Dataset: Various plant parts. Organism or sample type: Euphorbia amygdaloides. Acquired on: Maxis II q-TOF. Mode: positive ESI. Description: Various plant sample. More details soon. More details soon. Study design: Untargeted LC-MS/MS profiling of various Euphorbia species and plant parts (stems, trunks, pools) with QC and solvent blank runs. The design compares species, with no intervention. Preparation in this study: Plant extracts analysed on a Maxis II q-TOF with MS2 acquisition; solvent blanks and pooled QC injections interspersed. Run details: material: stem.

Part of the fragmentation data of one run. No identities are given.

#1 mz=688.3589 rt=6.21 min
mz & relative abundance \\
495.2202 & 7 \\
494.2179 & 22 \\
476.2072 & 12 \\
453.2104 & 10 \\
452.2068 & 38 \\
435.2000 & 33 \\
434.1962 & 100 \\
416.1843 & 14 \\
329.1756 & 12 \\
312.1683 & 9 \\
311.1653 & 38 \\
294.1566 & 4 \\
293.1548 & 22 \\
283.1701 & 4 \\
265.1601 & 6 \\
225.1300 & 4 \\
178.1322 & 5 \\
177.1288 & 40 \\
171.1196 & 6 \\
124.0398 & 42 \\
107.0496 & 16 \\
106.0293 & 10 \\

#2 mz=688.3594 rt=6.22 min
mz & relative abundance \\
495.2204 & 7 \\
494.2179 & 22 \\
477.2118 & 4 \\
476.2071 & 13 \\
453.2084 & 9 \\
452.2075 & 37 \\
436.2016 & 4 \\
435.1993 & 30 \\
434.1964 & 100 \\
416.1860 & 15 \\
329.1762 & 11 \\
312.1685 & 7 \\
311.1651 & 40 \\
294.1571 & 5 \\
293.1546 & 23 \\
265.1610 & 6 \\
178.1320 & 6 \\
177.1292 & 42 \\
171.1201 & 5 \\
124.0401 & 46 \\
107.0490 & 14 \\
106.0292 & 12 \\

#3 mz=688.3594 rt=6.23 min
mz & relative abundance \\
495.2201 & 6 \\
494.2187 & 21 \\
476.2064 & 14 \\
453.2113 & 10 \\
452.2074 & 35 \\
436.2041 & 4 \\
435.2001 & 30 \\
434.1966 & 100 \\
416.1870 & 14 \\
329.1758 & 9 \\
312.1692 & 7 \\
311.1651 & 41 \\
294.1583 & 4 \\
293.1554 & 21 \\
283.1709 & 4 \\
265.1602 & 7 \\
178.1334 & 5 \\
177.1292 & 40 \\
171.1178 & 5 \\
124.0403 & 40 \\
107.0493 & 15 \\
106.0292 & 12 \\

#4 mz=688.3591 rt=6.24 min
mz & relative abundance \\
495.2236 & 7 \\
494.2189 & 23 \\
476.2079 & 12 \\
453.2109 & 12 \\
452.2079 & 42 \\
436.2049 & 5 \\
435.2004 & 30 \\
434.1973 & 100 \\
417.1908 & 4 \\
416.1878 & 15 \\
353.1747 & 4 \\
329.1755 & 10 \\
312.1694 & 9 \\
311.1662 & 41 \\
294.1603 & 5 \\
293.1558 & 20 \\
265.1607 & 6 \\
177.1296 & 40 \\
171.1193 & 6 \\
124.0402 & 37 \\
107.0492 & 13 \\
106.0294 & 13 \\

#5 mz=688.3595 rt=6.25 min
mz & relative abundance \\
495.2195 & 6 \\
494.2156 & 22 \\
477.2108 & 4 \\
476.2060 & 13 \\
453.2110 & 9 \\
452.2068 & 39 \\
436.2012 & 3 \\
435.2001 & 27 \\
434.1956 & 100 \\
416.1849 & 14 \\
329.1749 & 10 \\
312.1686 & 6 \\
311.1644 & 37 \\
294.1598 & 4 \\
293.1549 & 22 \\
265.1592 & 5 \\
178.1311 & 4 \\
177.1289 & 36 \\
171.1172 & 4 \\
124.0401 & 35 \\
107.0494 & 14 \\
106.0285 & 10 \\

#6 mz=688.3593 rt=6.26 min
mz & relative abundance \\
495.2206 & 7 \\
494.2153 & 23 \\
476.2072 & 13 \\
453.2089 & 11 \\
452.2077 & 40 \\
436.1972 & 4 \\
435.2003 & 26 \\
434.1967 & 100 \\
416.1862 & 15 \\
353.1725 & 4 \\
329.1754 & 11 \\
312.1698 & 9 \\
311.1647 & 38 \\
294.1577 & 6 \\
293.1550 & 21 \\
265.1617 & 4 \\
178.1319 & 6 \\
177.1286 & 34 \\
171.1170 & 5 \\
124.0402 & 43 \\
107.0498 & 17 \\
106.0286 & 12 \\

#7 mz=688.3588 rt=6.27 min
mz & relative abundance \\
495.2206 & 6 \\
494.2166 & 24 \\
476.2058 & 13 \\
453.2104 & 10 \\
452.2084 & 40 \\
436.2028 & 4 \\
435.2004 & 26 \\
434.1971 & 100 \\
416.1865 & 14 \\
353.1747 & 3 \\
329.1769 & 10 \\
312.1663 & 8 \\
311.1665 & 43 \\
293.1552 & 23 \\
265.1620 & 5 \\
225.1275 & 4 \\
178.1332 & 6 \\
177.1286 & 38 \\
171.1185 & 5 \\
124.0398 & 40 \\
107.0491 & 13 \\
106.0292 & 10 \\

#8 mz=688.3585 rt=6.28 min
mz & relative abundance \\
688.3549 & 5 \\
495.2178 & 7 \\
494.2136 & 21 \\
476.2054 & 16 \\
453.2097 & 9 \\
452.2053 & 34 \\
435.2006 & 27 \\
434.1974 & 100 \\
417.1889 & 5 \\
416.1848 & 16 \\
329.1768 & 11 \\
312.1681 & 6 \\
311.1648 & 42 \\
294.1541 & 4 \\
293.1536 & 22 \\
225.1269 & 5 \\
178.1318 & 4 \\
177.1289 & 38 \\
171.1167 & 4 \\
124.0401 & 34 \\
107.0493 & 15 \\
106.0295 & 6 \\

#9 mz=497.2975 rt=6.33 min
mz & relative abundance \\
331.1895 & 4 \\
314.1805 & 23 \\
313.1806 & 100 \\
295.1698 & 21 \\
285.1837 & 7 \\
277.1622 & 5 \\
267.1743 & 11 \\
253.1625 & 4 \\
251.1425 & 7 \\
237.1281 & 4 \\
225.1282 & 5 \\
223.1116 & 5 \\
209.0961 & 4 \\
199.1195 & 4 \\
197.0983 & 4 \\
195.1185 & 7 \\
193.0851 & 4 \\
171.0800 & 4 \\
149.0961 & 18 \\
135.0829 & 5 \\
121.0634 & 4 \\
107.0534 & 6 \\

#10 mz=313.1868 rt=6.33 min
mz & relative abundance \\
295.1713 & 100 \\
285.1839 & 36 \\
277.1621 & 27 \\
267.1750 & 51 \\
257.1167 & 20 \\
253.1232 & 40 \\
249.1591 & 20 \\
226.1382 & 34 \\
225.1265 & 32 \\
219.1225 & 19 \\
215.1090 & 23 \\
213.0904 & 21 \\
207.1179 & 22 \\
197.1355 & 32 \\
195.1172 & 43 \\
194.1121 & 24 \\
171.1180 & 27 \\
171.0843 & 22 \\
163.1138 & 23 \\
123.0802 & 38 \\
107.0876 & 23 \\
105.0677 & 22 \\

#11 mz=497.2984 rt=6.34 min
mz & relative abundance \\
495.2736 & 4 \\
331.1955 & 12 \\
314.1867 & 18 \\
313.1802 & 100 \\
296.1705 & 7 \\
295.1704 & 29 \\
285.1844 & 3 \\
277.1587 & 3 \\
267.1761 & 11 \\
265.1599 & 3 \\
251.1423 & 5 \\
249.1651 & 4 \\
225.1285 & 6 \\
211.1110 & 3 \\
209.1348 & 3 \\
207.1152 & 6 \\
175.0775 & 5 \\
173.0978 & 4 \\
161.0944 & 4 \\
150.1085 & 3 \\
149.0982 & 18 \\
107.0477 & 5 \\

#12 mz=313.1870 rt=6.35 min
mz & relative abundance \\
295.1729 & 100 \\
285.1905 & 35 \\
267.1747 & 80 \\
253.1215 & 29 \\
225.1277 & 44 \\
217.1199 & 41 \\
211.1113 & 28 \\
209.1343 & 35 \\
207.1197 & 29 \\
199.1114 & 21 \\
197.1345 & 32 \\
193.1007 & 17 \\
187.1139 & 24 \\
185.0984 & 18 \\
175.1119 & 18 \\
173.0984 & 18 \\
171.0835 & 20 \\
159.1190 & 24 \\
143.0874 & 19 \\
135.0785 & 17 \\
123.0814 & 38 \\
107.0849 & 32 \\

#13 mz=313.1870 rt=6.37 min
mz & relative abundance \\
296.1778 & 19 \\
295.1716 & 100 \\
277.1580 & 41 \\
267.1777 & 54 \\
253.1602 & 21 \\
253.1262 & 68 \\
249.1675 & 46 \\
239.1799 & 32 \\
225.1295 & 49 \\
223.1138 & 20 \\
217.1227 & 41 \\
211.1145 & 51 \\
210.1432 & 19 \\
207.1188 & 33 \\
197.1329 & 25 \\
193.1068 & 23 \\
183.1201 & 20 \\
173.1320 & 20 \\
143.0862 & 22 \\
123.0812 & 66 \\
123.0456 & 23 \\
121.0734 & 19 \\

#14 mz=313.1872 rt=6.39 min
mz & relative abundance \\
295.1733 & 100 \\
285.1844 & 26 \\
277.1555 & 21 \\
267.1773 & 18 \\
253.1246 & 19 \\
225.1311 & 29 \\
213.1333 & 12 \\
211.1131 & 34 \\
209.1393 & 16 \\
199.1130 & 13 \\
197.1044 & 15 \\
191.1121 & 14 \\
183.1151 & 13 \\
175.0777 & 16 \\
173.0975 & 12 \\
171.0805 & 15 \\
169.1032 & 13 \\
161.0948 & 14 \\
159.1239 & 15 \\
135.1159 & 18 \\
123.0415 & 13 \\
107.0908 & 14 \\

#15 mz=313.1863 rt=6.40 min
mz & relative abundance \\
295.1714 & 100 \\
285.1833 & 21 \\
277.1574 & 19 \\
267.1771 & 55 \\
249.1635 & 23 \\
243.1367 & 14 \\
225.1263 & 38 \\
217.1244 & 25 \\
212.1182 & 18 \\
207.1192 & 18 \\
199.1159 & 21 \\
197.1359 & 19 \\
195.1204 & 15 \\
191.1081 & 20 \\
173.0976 & 15 \\
171.1239 & 15 \\
171.0808 & 17 \\
161.1010 & 22 \\
157.1025 & 21 \\
133.1031 & 14 \\
121.0644 & 20 \\
107.0859 & 15 \\

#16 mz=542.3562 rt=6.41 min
mz & relative abundance \\
489.2969 & 7 \\
314.1838 & 32 \\
313.1805 & 100 \\
296.1734 & 18 \\
295.1689 & 59 \\
294.1711 & 12 \\
285.1864 & 14 \\
283.1685 & 11 \\
277.1592 & 8 \\
267.1760 & 38 \\
257.1192 & 8 \\
253.1215 & 7 \\
249.1666 & 9 \\
237.1290 & 8 \\
234.1499 & 7 \\
227.1092 & 12 \\
225.1279 & 8 \\
211.1133 & 7 \\
209.1325 & 7 \\
177.1284 & 27 \\
175.0756 & 9 \\
171.1194 & 8 \\

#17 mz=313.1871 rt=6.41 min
mz & relative abundance \\
296.1703 & 32 \\
295.1742 & 100 \\
267.1755 & 68 \\
257.1141 & 29 \\
253.1566 & 43 \\
253.1204 & 47 \\
240.1174 & 26 \\
235.1157 & 29 \\
231.1014 & 25 \\
225.1333 & 61 \\
213.1273 & 46 \\
207.1174 & 38 \\
199.1133 & 43 \\
187.1133 & 28 \\
175.1509 & 30 \\
175.0793 & 36 \\
173.0950 & 34 \\
163.1120 & 47 \\
161.1325 & 29 \\
156.0926 & 24 \\
149.1027 & 24 \\
109.1036 & 25 \\

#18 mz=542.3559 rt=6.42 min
mz & relative abundance \\
489.2968 & 6 \\
314.1843 & 25 \\
313.1812 & 100 \\
296.1734 & 13 \\
295.1714 & 60 \\
294.1737 & 13 \\
285.1874 & 14 \\
283.1722 & 6 \\
277.1602 & 14 \\
268.1777 & 5 \\
267.1779 & 36 \\
257.1188 & 9 \\
255.1421 & 5 \\
249.1659 & 5 \\
245.1181 & 5 \\
227.1074 & 12 \\
225.1282 & 9 \\
211.1144 & 9 \\
177.1282 & 26 \\
175.0777 & 8 \\
173.0979 & 5 \\
107.0500 & 7 \\

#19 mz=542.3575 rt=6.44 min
mz & relative abundance \\
314.1842 & 28 \\
313.1811 & 100 \\
296.1758 & 18 \\
295.1707 & 80 \\
294.1711 & 11 \\
285.1851 & 22 \\
283.1685 & 11 \\
277.1589 & 12 \\
268.1794 & 10 \\
267.1752 & 45 \\
265.1584 & 8 \\
257.1184 & 11 \\
255.1395 & 10 \\
253.1222 & 8 \\
249.1669 & 8 \\
245.1213 & 9 \\
239.1085 & 8 \\
227.1067 & 13 \\
211.1138 & 12 \\
199.1127 & 8 \\
177.1286 & 38 \\
175.0775 & 13 \\

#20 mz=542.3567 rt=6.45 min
mz & relative abundance \\
489.3005 & 9 \\
314.1839 & 24 \\
313.1803 & 100 \\
296.1723 & 17 \\
295.1709 & 84 \\
294.1720 & 11 \\
285.1882 & 17 \\
283.1716 & 7 \\
277.1590 & 15 \\
268.1785 & 9 \\
267.1760 & 48 \\
265.1594 & 8 \\
253.1241 & 8 \\
245.1185 & 9 \\
239.1794 & 7 \\
239.1107 & 8 \\
227.1093 & 18 \\
211.1113 & 11 \\
177.1290 & 28 \\
175.0780 & 14 \\
171.1192 & 7 \\
107.0497 & 11 \\

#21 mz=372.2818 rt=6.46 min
mz & relative abundance \\
355.2497 & 10 \\
313.2443 & 4 \\
295.2280 & 11 \\
245.2243 & 3 \\
243.1238 & 7 \\
242.1387 & 5 \\
225.1127 & 2 \\
224.1242 & 2 \\
202.1155 & 2 \\
201.1145 & 15 \\
184.1067 & 13 \\
183.1040 & 100 \\
166.0966 & 2 \\
165.0922 & 13 \\
164.1081 & 6 \\
155.1072 & 2 \\
137.0967 & 7 \\
136.1207 & 2 \\
113.1327 & 5 \\
109.1032 & 3 \\
95.0847 & 2 \\

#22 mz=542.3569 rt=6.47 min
mz & relative abundance \\
489.2978 & 10 \\
314.1850 & 26 \\
313.1808 & 97 \\
296.1747 & 20 \\
295.1710 & 100 \\
285.1853 & 24 \\
283.1698 & 10 \\
277.1597 & 18 \\
271.1334 & 10 \\
268.1806 & 11 \\
267.1767 & 62 \\
265.1633 & 11 \\
257.1187 & 9 \\
249.1631 & 9 \\
245.1177 & 11 \\
239.1098 & 11 \\
227.1092 & 17 \\
225.1271 & 11 \\
211.1139 & 16 \\
177.1290 & 40 \\
175.0766 & 16 \\
107.0497 & 15 \\

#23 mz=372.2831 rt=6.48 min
mz & relative abundance \\
356.2493 & 2 \\
355.2487 & 5 \\
313.2381 & 5 \\
295.2280 & 7 \\
243.1263 & 8 \\
225.1150 & 3 \\
202.1192 & 4 \\
201.1143 & 19 \\
184.1063 & 11 \\
183.1028 & 100 \\
166.0986 & 3 \\
165.0924 & 10 \\
164.1077 & 3 \\
155.1186 & 2 \\
137.0960 & 7 \\
113.1308 & 5 \\
109.1012 & 4 \\
71.0875 & 2 \\

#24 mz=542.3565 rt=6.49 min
mz & relative abundance \\
489.2954 & 8 \\
314.1833 & 21 \\
313.1804 & 100 \\
296.1740 & 17 \\
295.1704 & 84 \\
294.1715 & 8 \\
285.1863 & 22 \\
283.1677 & 10 \\
277.1589 & 13 \\
268.1784 & 10 \\
267.1757 & 54 \\
265.1612 & 8 \\
257.1197 & 10 \\
255.1401 & 10 \\
249.1653 & 12 \\
239.1800 & 9 \\
227.1081 & 20 \\
225.1301 & 11 \\
177.1286 & 45 \\
175.0767 & 13 \\
173.0976 & 8 \\
107.0496 & 9 \\

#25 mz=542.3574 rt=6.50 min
mz & relative abundance \\
314.1848 & 23 \\
313.1810 & 100 \\
296.1740 & 17 \\
295.1702 & 92 \\
285.1858 & 21 \\
283.1709 & 9 \\
277.1602 & 17 \\
268.1806 & 10 \\
267.1752 & 49 \\
265.1609 & 12 \\
257.1213 & 11 \\
255.1383 & 9 \\
249.1649 & 10 \\
239.1797 & 9 \\
239.1061 & 8 \\
227.1082 & 17 \\
225.1279 & 11 \\
211.1134 & 12 \\
177.1282 & 45 \\
175.0766 & 15 \\
171.1187 & 9 \\
107.0500 & 12 \\

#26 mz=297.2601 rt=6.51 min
mz & relative abundance \\
169.1091 & 3 \\
168.1030 & 48 \\
151.0965 & 10 \\
150.0919 & 100 \\
95.0844 & 4 \\
71.0851 & 4 \\

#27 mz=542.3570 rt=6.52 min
mz & relative abundance \\
489.2994 & 9 \\
314.1848 & 20 \\
313.1805 & 100 \\
296.1728 & 17 \\
295.1706 & 71 \\
285.1868 & 15 \\
283.1719 & 10 \\
277.1614 & 16 \\
267.1756 & 52 \\
265.1597 & 11 \\
257.1168 & 8 \\
255.1380 & 9 \\
249.1619 & 8 \\
245.1190 & 7 \\
239.1081 & 10 \\
227.1076 & 18 \\
225.1296 & 10 \\
211.1135 & 10 \\
178.1325 & 7 \\
177.1289 & 28 \\
175.0768 & 14 \\
107.0485 & 10 \\

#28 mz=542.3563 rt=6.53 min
mz & relative abundance \\
489.2987 & 11 \\
314.1833 & 26 \\
313.1792 & 100 \\
296.1739 & 21 \\
295.1696 & 96 \\
285.1864 & 20 \\
283.1711 & 10 \\
277.1603 & 16 \\
268.1772 & 11 \\
267.1741 & 56 \\
265.1582 & 9 \\
255.1384 & 9 \\
249.1659 & 9 \\
245.1198 & 11 \\
239.1075 & 10 \\
227.1075 & 20 \\
225.1288 & 14 \\
211.1118 & 13 \\
177.1288 & 39 \\
175.0769 & 13 \\
173.0969 & 10 \\
107.0487 & 12 \\

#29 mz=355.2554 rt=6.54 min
mz & relative abundance \\
340.2922 & 4 \\
336.2997 & 4 \\
313.2347 & 3 \\
295.2246 & 8 \\
270.3221 & 4 \\
243.1220 & 5 \\
225.1209 & 4 \\
201.1130 & 12 \\
184.1025 & 21 \\
183.1037 & 100 \\
175.1524 & 3 \\
166.0935 & 6 \\
165.0928 & 15 \\
155.1065 & 3 \\
137.0975 & 15 \\
133.0968 & 3 \\
123.0845 & 4 \\
121.0998 & 5 \\
114.0566 & 3 \\
111.1155 & 3 \\
109.1059 & 5 \\
95.0837 & 4 \\

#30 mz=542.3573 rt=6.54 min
mz & relative abundance \\
314.1841 & 24 \\
313.1802 & 100 \\
296.1735 & 22 \\
295.1695 & 83 \\
285.1866 & 20 \\
283.1682 & 10 \\
277.1588 & 16 \\
268.1779 & 10 \\
267.1747 & 49 \\
257.1173 & 10 \\
255.1379 & 10 \\
253.1235 & 10 \\
249.1650 & 10 \\
245.1185 & 10 \\
239.1071 & 9 \\
227.1074 & 16 \\
225.1275 & 10 \\
217.1228 & 8 \\
211.1128 & 11 \\
177.1283 & 42 \\
175.0752 & 13 \\
107.0488 & 13 \\

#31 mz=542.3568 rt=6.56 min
mz & relative abundance \\
489.2982 & 9 \\
314.1832 & 25 \\
313.1801 & 100 \\
296.1727 & 20 \\
295.1700 & 87 \\
285.1859 & 19 \\
283.1704 & 11 \\
277.1602 & 19 \\
268.1768 & 12 \\
267.1752 & 53 \\
265.1600 & 9 \\
255.1392 & 14 \\
253.1242 & 11 \\
249.1649 & 8 \\
245.1179 & 11 \\
227.1074 & 20 \\
225.1281 & 13 \\
219.1393 & 9 \\
199.1132 & 11 \\
177.1290 & 53 \\
175.0767 & 15 \\
107.0498 & 14 \\

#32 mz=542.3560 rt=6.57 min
mz & relative abundance \\
489.2991 & 11 \\
314.1830 & 22 \\
313.1805 & 100 \\
296.1737 & 20 \\
295.1703 & 86 \\
285.1857 & 19 \\
283.1703 & 10 \\
277.1583 & 18 \\
268.1787 & 10 \\
267.1752 & 48 \\
265.1570 & 10 \\
257.1188 & 11 \\
255.1385 & 11 \\
253.1240 & 9 \\
249.1652 & 10 \\
245.1170 & 9 \\
227.1080 & 19 \\
225.1281 & 12 \\
211.1133 & 10 \\
177.1284 & 39 \\
175.0772 & 14 \\
107.0492 & 11 \\

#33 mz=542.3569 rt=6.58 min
mz & relative abundance \\
489.2982 & 10 \\
314.1835 & 26 \\
313.1807 & 100 \\
296.1736 & 21 \\
295.1701 & 95 \\
285.1859 & 23 \\
283.1699 & 13 \\
277.1590 & 17 \\
268.1786 & 10 \\
267.1747 & 53 \\
265.1581 & 9 \\
257.1166 & 9 \\
255.1388 & 13 \\
249.1644 & 9 \\
245.1187 & 11 \\
239.1071 & 9 \\
227.1080 & 18 \\
225.1280 & 13 \\
177.1282 & 45 \\
175.0763 & 15 \\
171.1180 & 10 \\
107.0491 & 13 \\

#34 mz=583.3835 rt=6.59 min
mz & relative abundance \\
583.3832 & 15 \\
394.2217 & 23 \\
371.1829 & 23 \\
339.1796 & 41 \\
313.1784 & 100 \\
311.1694 & 23 \\
302.2146 & 17 \\
295.1646 & 51 \\
293.1481 & 18 \\
292.1921 & 16 \\
267.1719 & 62 \\
259.1492 & 16 \\
249.1655 & 14 \\
241.1233 & 21 \\
222.1316 & 13 \\
203.1472 & 15 \\
199.1122 & 26 \\
195.1161 & 17 \\
177.1305 & 30 \\
175.0762 & 33 \\
171.1195 & 28 \\
121.1025 & 13 \\

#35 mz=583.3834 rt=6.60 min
mz & relative abundance \\
357.1857 & 15 \\
356.1934 & 17 \\
338.1760 & 18 \\
329.1750 & 17 \\
313.1795 & 100 \\
302.2078 & 15 \\
295.1765 & 42 \\
283.1717 & 18 \\
270.3188 & 28 \\
267.1765 & 88 \\
260.1451 & 18 \\
241.1146 & 17 \\
225.1252 & 23 \\
217.1192 & 18 \\
211.1124 & 31 \\
185.0992 & 18 \\
177.1327 & 24 \\
177.0932 & 20 \\
161.0976 & 26 \\
149.0958 & 19 \\
107.0489 & 25 \\
90.9859 & 15 \\

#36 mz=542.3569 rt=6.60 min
mz & relative abundance \\
314.1850 & 24 \\
313.1805 & 100 \\
296.1747 & 18 \\
295.1709 & 96 \\
285.1866 & 25 \\
283.1699 & 15 \\
277.1591 & 20 \\
268.1785 & 13 \\
267.1762 & 58 \\
265.1591 & 13 \\
255.1378 & 10 \\
253.1239 & 10 \\
249.1670 & 11 \\
245.1186 & 11 \\
239.1803 & 10 \\
227.1080 & 22 \\
225.1286 & 13 \\
211.1120 & 13 \\
177.1286 & 49 \\
175.0766 & 19 \\
171.1182 & 10 \\
107.0487 & 17 \\

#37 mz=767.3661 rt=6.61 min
mz & relative abundance \\
708.3243 & 10 \\
707.3297 & 27 \\
599.2356 & 14 \\
558.2297 & 5 \\
557.2264 & 22 \\
477.2114 & 6 \\
476.2033 & 18 \\
435.1985 & 32 \\
434.1958 & 100 \\
416.1863 & 22 \\
398.1757 & 22 \\
353.1703 & 6 \\
335.1639 & 11 \\
311.1642 & 14 \\
294.1615 & 9 \\
293.1544 & 31 \\
275.1416 & 7 \\
265.1594 & 10 \\
152.1154 & 6 \\
151.1123 & 61 \\
124.0393 & 21 \\
106.0302 & 11 \\

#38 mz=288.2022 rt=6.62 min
mz & relative abundance \\
136.0838 & 3 \\
135.0810 & 33 \\
120.0886 & 7 \\
119.0858 & 100 \\
107.0493 & 11 \\
91.0520 & 9 \\

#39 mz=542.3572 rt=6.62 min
mz & relative abundance \\
489.2971 & 13 \\
314.1836 & 22 \\
313.1806 & 100 \\
296.1729 & 26 \\
295.1706 & 100 \\
285.1854 & 22 \\
283.1694 & 12 \\
277.1601 & 21 \\
268.1797 & 13 \\
267.1751 & 62 \\
265.1597 & 12 \\
255.1386 & 12 \\
249.1652 & 13 \\
245.1192 & 11 \\
239.1071 & 11 \\
227.1079 & 20 \\
225.1280 & 14 \\
211.1132 & 13 \\
199.1135 & 13 \\
177.1285 & 55 \\
175.0767 & 20 \\
107.0492 & 14 \\

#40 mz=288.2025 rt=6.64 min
mz & relative abundance \\
136.0870 & 3 \\
135.0819 & 45 \\
120.0910 & 10 \\
119.0850 & 100 \\
107.0831 & 2 \\
107.0472 & 15 \\
95.0492 & 9 \\
91.0530 & 5 \\

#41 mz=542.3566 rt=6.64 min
mz & relative abundance \\
489.2980 & 11 \\
314.1833 & 21 \\
313.1805 & 99 \\
296.1737 & 23 \\
295.1708 & 100 \\
285.1860 & 24 \\
283.1693 & 11 \\
277.1602 & 23 \\
268.1794 & 12 \\
267.1759 & 61 \\
265.1600 & 11 \\
257.1194 & 11 \\
255.1395 & 11 \\
249.1661 & 10 \\
239.1806 & 10 \\
227.1087 & 21 \\
225.1298 & 12 \\
211.1139 & 13 \\
177.1292 & 46 \\
175.0772 & 17 \\
171.1182 & 11 \\
107.0498 & 18 \\

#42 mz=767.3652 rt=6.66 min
mz & relative abundance \\
767.3551 & 12 \\
708.3364 & 13 \\
707.3290 & 19 \\
599.2337 & 9 \\
558.2280 & 10 \\
557.2279 & 24 \\
476.2024 & 16 \\
458.1967 & 8 \\
435.2010 & 27 \\
434.1960 & 100 \\
417.1894 & 8 \\
416.1854 & 25 \\
399.1799 & 8 \\
398.1744 & 26 \\
311.1646 & 19 \\
294.1564 & 8 \\
293.1536 & 40 \\
275.1451 & 8 \\
151.1128 & 64 \\
125.0423 & 7 \\
124.0395 & 40 \\
106.0287 & 17 \\

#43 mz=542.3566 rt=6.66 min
mz & relative abundance \\
314.1844 & 21 \\
313.1807 & 100 \\
296.1732 & 21 \\
295.1704 & 99 \\
285.1853 & 20 \\
283.1729 & 12 \\
277.1601 & 16 \\
268.1791 & 12 \\
267.1756 & 61 \\
265.1583 & 13 \\
257.1173 & 13 \\
255.1399 & 11 \\
249.1663 & 13 \\
245.1190 & 11 \\
227.1079 & 19 \\
225.1289 & 15 \\
211.1127 & 13 \\
199.1134 & 11 \\
177.1288 & 53 \\
175.0774 & 16 \\
171.1181 & 11 \\
107.0487 & 17 \\

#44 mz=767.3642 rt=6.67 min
mz & relative abundance \\
708.3317 & 12 \\
707.3297 & 30 \\
644.3192 & 6 \\
599.2383 & 14 \\
558.2299 & 8 \\
557.2275 & 18 \\
539.2134 & 7 \\
477.2089 & 7 \\
476.2054 & 18 \\
458.1959 & 14 \\
435.2016 & 26 \\
434.1969 & 100 \\
416.1846 & 23 \\
399.1709 & 6 \\
398.1729 & 21 \\
311.1674 & 16 \\
294.1583 & 7 \\
293.1545 & 40 \\
152.1178 & 8 \\
151.1129 & 61 \\
124.0405 & 34 \\
106.0279 & 10 \\

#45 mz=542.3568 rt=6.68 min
mz & relative abundance \\
314.1837 & 23 \\
313.1815 & 95 \\
296.1732 & 20 \\
295.1704 & 100 \\
285.1850 & 23 \\
283.1688 & 12 \\
277.1599 & 20 \\
268.1786 & 12 \\
267.1756 & 54 \\
265.1602 & 11 \\
257.1194 & 11 \\
255.1398 & 13 \\
249.1641 & 11 \\
245.1183 & 11 \\
227.1089 & 22 \\
225.1288 & 13 \\
211.1134 & 14 \\
199.1141 & 11 \\
177.1289 & 47 \\
175.0775 & 17 \\
171.1187 & 10 \\
107.0492 & 18 \\

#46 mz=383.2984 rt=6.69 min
mz & relative abundance \\
366.2606 & 7 \\
324.2565 & 15 \\
293.1566 & 3 \\
279.1180 & 6 \\
270.1147 & 5 \\
254.1386 & 15 \\
213.1335 & 10 \\
212.1295 & 88 \\
195.1213 & 9 \\
194.1200 & 100 \\
177.1097 & 3 \\
176.1090 & 21 \\
167.1089 & 15 \\
166.1262 & 4 \\
151.1146 & 3 \\
149.0982 & 4 \\
148.1131 & 7 \\
125.0627 & 3 \\
124.0401 & 25 \\
121.1008 & 5 \\
107.0320 & 3 \\
106.0291 & 14 \\

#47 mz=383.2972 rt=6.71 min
mz & relative abundance \\
383.2924 & 5 \\
366.2656 & 6 \\
324.2549 & 15 \\
311.1664 & 5 \\
306.2433 & 4 \\
300.1241 & 3 \\
297.1877 & 3 \\
293.1568 & 4 \\
279.1163 & 5 \\
254.1418 & 19 \\
213.1334 & 9 \\
212.1301 & 92 \\
195.1242 & 11 \\
194.1186 & 100 \\
176.1099 & 24 \\
167.1071 & 14 \\
151.1147 & 9 \\
149.0963 & 4 \\
148.1114 & 4 \\
124.0393 & 21 \\
121.1027 & 6 \\
106.0284 & 11 \\

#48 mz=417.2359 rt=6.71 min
mz & relative abundance \\
400.2224 & 6 \\
399.2149 & 16 \\
315.1840 & 5 \\
314.1827 & 21 \\
313.1813 & 100 \\
296.1743 & 8 \\
295.1712 & 46 \\
285.1862 & 11 \\
267.1747 & 14 \\
253.1183 & 4 \\
239.1096 & 6 \\
227.1434 & 7 \\
225.1289 & 9 \\
199.1140 & 7 \\
189.0933 & 8 \\
187.1122 & 6 \\
183.1012 & 4 \\
177.0914 & 5 \\
161.0963 & 5 \\
159.0826 & 5 \\
147.0797 & 4 \\
109.1010 & 6 \\

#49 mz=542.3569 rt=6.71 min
mz & relative abundance \\
489.2994 & 12 \\
314.1859 & 19 \\
313.1814 & 100 \\
296.1742 & 22 \\
295.1701 & 92 \\
285.1866 & 20 \\
283.1700 & 10 \\
277.1600 & 19 \\
268.1792 & 10 \\
267.1762 & 55 \\
257.1185 & 12 \\
255.1389 & 11 \\
249.1647 & 10 \\
245.1172 & 10 \\
239.1810 & 10 \\
227.1093 & 21 \\
225.1291 & 10 \\
211.1130 & 13 \\
177.1291 & 52 \\
175.0765 & 18 \\
171.1184 & 11 \\
107.0492 & 17 \\

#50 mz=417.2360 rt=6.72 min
mz & relative abundance \\
401.2264 & 4 \\
400.2188 & 5 \\
399.2176 & 20 \\
314.1830 & 15 \\
313.1830 & 100 \\
296.1744 & 14 \\
295.1700 & 66 \\
285.1839 & 8 \\
277.1619 & 5 \\
268.1804 & 7 \\
267.1766 & 17 \\
227.1452 & 8 \\
225.1283 & 10 \\
199.1155 & 9 \\
189.0872 & 5 \\
187.1111 & 6 \\
183.1022 & 5 \\
177.0918 & 5 \\
175.1142 & 4 \\
175.0819 & 4 \\
173.0952 & 5 \\
147.0805 & 5 \\

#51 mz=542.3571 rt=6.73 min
mz & relative abundance \\
489.3004 & 11 \\
314.1852 & 25 \\
313.1811 & 100 \\
296.1752 & 20 \\
295.1710 & 96 \\
285.1870 & 25 \\
283.1700 & 11 \\
277.1605 & 21 \\
268.1788 & 14 \\
267.1764 & 65 \\
265.1614 & 11 \\
257.1182 & 12 \\
255.1383 & 12 \\
253.1239 & 13 \\
249.1667 & 12 \\
245.1194 & 11 \\
227.1084 & 21 \\
225.1296 & 15 \\
211.1135 & 14 \\
177.1293 & 56 \\
175.0776 & 17 \\
107.0492 & 20 \\

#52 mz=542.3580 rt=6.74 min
mz & relative abundance \\
489.2982 & 10 \\
314.1837 & 20 \\
313.1819 & 100 \\
296.1752 & 23 \\
295.1717 & 100 \\
285.1863 & 25 \\
283.1707 & 14 \\
277.1608 & 19 \\
268.1791 & 12 \\
267.1759 & 61 \\
265.1602 & 11 \\
257.1197 & 12 \\
255.1398 & 11 \\
253.1242 & 10 \\
239.1817 & 11 \\
227.1082 & 22 \\
225.1292 & 14 \\
211.1143 & 13 \\
177.1292 & 51 \\
175.0777 & 19 \\
171.1192 & 10 \\
107.0498 & 19 \\

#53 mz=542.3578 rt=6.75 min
mz & relative abundance \\
489.2998 & 13 \\
314.1843 & 21 \\
313.1819 & 98 \\
296.1740 & 20 \\
295.1712 & 100 \\
285.1860 & 24 \\
283.1714 & 12 \\
277.1605 & 19 \\
268.1802 & 12 \\
267.1762 & 57 \\
255.1392 & 12 \\
253.1235 & 9 \\
249.1652 & 11 \\
245.1197 & 12 \\
227.1086 & 23 \\
225.1298 & 12 \\
211.1139 & 12 \\
199.1134 & 9 \\
177.1295 & 47 \\
175.0776 & 18 \\
171.1182 & 10 \\
107.0499 & 18 \\

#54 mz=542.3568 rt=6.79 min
mz & relative abundance \\
314.1833 & 23 \\
313.1813 & 100 \\
296.1734 & 23 \\
295.1707 & 99 \\
285.1861 & 24 \\
283.1704 & 14 \\
277.1604 & 19 \\
268.1791 & 12 \\
267.1758 & 62 \\
265.1591 & 11 \\
257.1188 & 11 \\
255.1416 & 11 \\
249.1648 & 12 \\
245.1196 & 10 \\
227.1086 & 21 \\
225.1295 & 13 \\
211.1145 & 14 \\
199.1125 & 11 \\
177.1294 & 54 \\
175.0765 & 19 \\
171.1176 & 11 \\
107.0497 & 20 \\

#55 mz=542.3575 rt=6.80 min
mz & relative abundance \\
489.2982 & 11 \\
314.1845 & 23 \\
313.1805 & 100 \\
296.1747 & 21 \\
295.1711 & 91 \\
285.1864 & 26 \\
283.1713 & 13 \\
277.1609 & 17 \\
268.1810 & 11 \\
267.1756 & 59 \\
265.1614 & 10 \\
257.1186 & 11 \\
255.1395 & 10 \\
253.1228 & 10 \\
249.1660 & 11 \\
227.1081 & 20 \\
225.1302 & 14 \\
211.1148 & 11 \\
177.1288 & 48 \\
175.0783 & 15 \\
171.1185 & 9 \\
107.0497 & 17 \\

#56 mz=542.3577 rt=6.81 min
mz & relative abundance \\
489.2987 & 12 \\
314.1842 & 21 \\
313.1812 & 99 \\
296.1740 & 23 \\
295.1711 & 100 \\
285.1855 & 22 \\
277.1602 & 20 \\
268.1798 & 11 \\
267.1758 & 65 \\
265.1593 & 10 \\
257.1176 & 11 \\
255.1399 & 13 \\
253.1247 & 11 \\
249.1655 & 11 \\
245.1184 & 10 \\
227.1085 & 18 \\
225.1299 & 13 \\
211.1122 & 11 \\
177.1287 & 46 \\
175.0775 & 20 \\
171.1181 & 9 \\
107.0490 & 18 \\

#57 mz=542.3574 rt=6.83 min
mz & relative abundance \\
489.2979 & 10 \\
314.1836 & 20 \\
313.1811 & 100 \\
296.1741 & 24 \\
295.1709 & 90 \\
285.1873 & 18 \\
283.1723 & 14 \\
277.1592 & 18 \\
268.1775 & 9 \\
267.1758 & 51 \\
265.1593 & 13 \\
257.1186 & 9 \\
249.1656 & 13 \\
245.1192 & 10 \\
239.1103 & 9 \\
237.1289 & 9 \\
227.1092 & 17 \\
225.1279 & 10 \\
177.1289 & 44 \\
175.0771 & 10 \\
173.0987 & 9 \\
107.0492 & 17 \\

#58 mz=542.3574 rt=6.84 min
mz & relative abundance \\
489.2945 & 9 \\
471.2870 & 11 \\
314.1830 & 24 \\
313.1819 & 100 \\
296.1753 & 24 \\
295.1705 & 92 \\
294.1745 & 10 \\
285.1879 & 13 \\
283.1734 & 13 \\
277.1592 & 21 \\
267.1773 & 42 \\
265.1581 & 10 \\
257.1189 & 9 \\
239.1083 & 10 \\
231.1047 & 9 \\
227.1082 & 13 \\
211.1138 & 9 \\
199.1120 & 13 \\
177.1292 & 49 \\
175.0760 & 14 \\
171.1176 & 9 \\
107.0497 & 16 \\

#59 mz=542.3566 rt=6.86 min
mz & relative abundance \\
314.1841 & 20 \\
313.1807 & 98 \\
296.1735 & 20 \\
295.1698 & 100 \\
294.1689 & 11 \\
285.1860 & 16 \\
283.1724 & 13 \\
277.1616 & 14 \\
267.1768 & 41 \\
265.1621 & 9 \\
257.1184 & 12 \\
253.1261 & 10 \\
239.1109 & 9 \\
227.1065 & 15 \\
225.1318 & 13 \\
211.1150 & 16 \\
207.1161 & 9 \\
199.1136 & 9 \\
187.0777 & 9 \\
177.1287 & 41 \\
175.0781 & 10 \\
107.0501 & 15 \\

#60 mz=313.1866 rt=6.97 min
mz & relative abundance \\
295.1706 & 54 \\
285.1880 & 35 \\
267.1769 & 100 \\
253.1608 & 31 \\
253.1217 & 31 \\
243.1447 & 38 \\
239.1807 & 49 \\
239.1034 & 34 \\
227.1528 & 26 \\
225.1292 & 49 \\
217.1236 & 36 \\
211.1133 & 36 \\
208.1224 & 25 \\
201.0911 & 32 \\
199.1115 & 78 \\
189.0950 & 31 \\
171.1199 & 50 \\
159.1152 & 27 \\
147.0832 & 58 \\
123.0432 & 25 \\
121.1048 & 26 \\
107.0875 & 33 \\

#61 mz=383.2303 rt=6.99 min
mz & relative abundance \\
381.3259 & 7 \\
366.2162 & 9 \\
365.2119 & 14 \\
314.1877 & 15 \\
313.1811 & 100 \\
296.1745 & 21 \\
295.1711 & 88 \\
277.1608 & 9 \\
271.1351 & 8 \\
267.1751 & 12 \\
256.1580 & 5 \\
253.1313 & 9 \\
229.1207 & 8 \\
225.1323 & 10 \\
213.1310 & 7 \\
211.1083 & 5 \\
201.1304 & 6 \\
199.1138 & 7 \\
185.0958 & 6 \\
161.0963 & 7 \\
124.0376 & 5 \\
71.0521 & 5 \\

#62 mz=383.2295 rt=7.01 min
mz & relative abundance \\
366.2166 & 6 \\
365.2095 & 15 \\
347.2084 & 6 \\
315.1839 & 6 \\
314.1873 & 17 \\
313.1806 & 100 \\
296.1708 & 14 \\
295.1701 & 76 \\
279.1393 & 11 \\
278.1642 & 5 \\
277.1575 & 16 \\
271.1307 & 10 \\
268.1806 & 5 \\
267.1729 & 7 \\
259.1411 & 6 \\
253.1261 & 7 \\
239.1088 & 8 \\
225.1251 & 12 \\
211.1144 & 5 \\
199.1113 & 9 \\
159.0767 & 10 \\
121.1049 & 7 \\

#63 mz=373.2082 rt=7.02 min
mz & relative abundance \\
355.1936 & 4 \\
315.1881 & 3 \\
314.1834 & 21 \\
313.1808 & 100 \\
296.1754 & 13 \\
295.1709 & 61 \\
285.1873 & 6 \\
277.1596 & 7 \\
267.1776 & 12 \\
253.1234 & 6 \\
227.1455 & 5 \\
225.1307 & 5 \\
211.1144 & 7 \\
201.1274 & 4 \\
199.1153 & 4 \\
189.0926 & 16 \\
187.1146 & 4 \\
173.0993 & 4 \\
163.1126 & 5 \\
161.0979 & 15 \\
159.0829 & 6 \\
147.0815 & 3 \\
